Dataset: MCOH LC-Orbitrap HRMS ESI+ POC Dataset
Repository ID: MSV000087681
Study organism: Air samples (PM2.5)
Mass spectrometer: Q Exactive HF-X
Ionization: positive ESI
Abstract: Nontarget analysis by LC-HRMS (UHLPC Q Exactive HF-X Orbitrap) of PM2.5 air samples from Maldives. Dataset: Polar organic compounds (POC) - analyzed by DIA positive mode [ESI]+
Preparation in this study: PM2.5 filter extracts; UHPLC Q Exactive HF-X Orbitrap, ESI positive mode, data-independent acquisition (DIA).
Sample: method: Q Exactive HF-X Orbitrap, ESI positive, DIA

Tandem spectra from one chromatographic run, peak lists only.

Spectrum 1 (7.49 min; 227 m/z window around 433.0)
55.0546	626
59.0607	256
100.1156	215
210.1491	999
227.1757	181
228.1597	362
242.1752	321
337.2124	405
369.2388	247
409.2313	446

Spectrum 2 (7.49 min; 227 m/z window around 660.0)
55.0546	258
83.0932	240
100.1157	983
111.0443	305
182.1543	999
210.1493	238
598.4185	525
599.4019	709
600.4052	239
621.3841	274

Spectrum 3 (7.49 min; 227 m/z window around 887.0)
88.9843	194
96.9253	351
112.8959	999
114.8933	399
139.9150	172
164.9209	228
409.2313	174
837.9633	395
838.4655	366
838.9675	192

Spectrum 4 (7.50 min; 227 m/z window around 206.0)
55.0546	170
59.0607	119
83.0568	27
83.0932	75
91.0596	31
95.0536	30
100.1157	999
101.1180	68
111.0443	49
155.0705	39

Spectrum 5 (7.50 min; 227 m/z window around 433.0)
55.0546	675
59.0607	244
100.1157	221
210.1492	999
227.1758	159
228.1598	389
242.1754	339
337.2125	415
369.2390	263
409.2314	450

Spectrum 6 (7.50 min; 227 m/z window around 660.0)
55.0547	261
83.0932	244
100.1157	999
111.0443	309
182.1544	991
210.1493	240
598.4185	480
599.4019	684
600.4053	223
621.3842	257

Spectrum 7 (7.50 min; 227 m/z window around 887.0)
88.9844	195
96.9254	321
112.8960	999
114.8934	421
164.9209	246
387.2496	168
409.2320	254
837.9641	390
838.4665	331
838.9678	187

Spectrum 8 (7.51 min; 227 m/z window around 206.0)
55.0546	194
59.0608	105
65.0389	27
83.0932	78
91.0596	30
95.0537	27
100.1157	999
101.1179	71
111.0443	44
155.0706	32

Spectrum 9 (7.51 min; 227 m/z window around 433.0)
55.0546	751
59.0607	261
83.0568	149
100.1156	236
210.1492	999
228.1598	372
242.1753	320
337.2125	399
369.2389	246
409.2314	450

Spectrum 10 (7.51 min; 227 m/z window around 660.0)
55.0547	256
83.0932	249
100.1157	999
111.0443	304
182.1544	924
210.1494	253
598.4187	450
599.4020	606
600.4055	209
621.3845	222

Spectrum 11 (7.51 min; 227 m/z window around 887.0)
88.9844	142
96.9253	351
112.8960	999
114.8933	390
164.9211	188
387.2501	223
409.2318	377
837.9637	300
838.4662	321
838.9667	156

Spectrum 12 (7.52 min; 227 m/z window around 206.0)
55.0546	163
59.0607	108
79.0591	27
83.0932	79
91.0595	29
95.0536	28
100.1156	999
101.1179	66
111.0443	47
155.0705	34
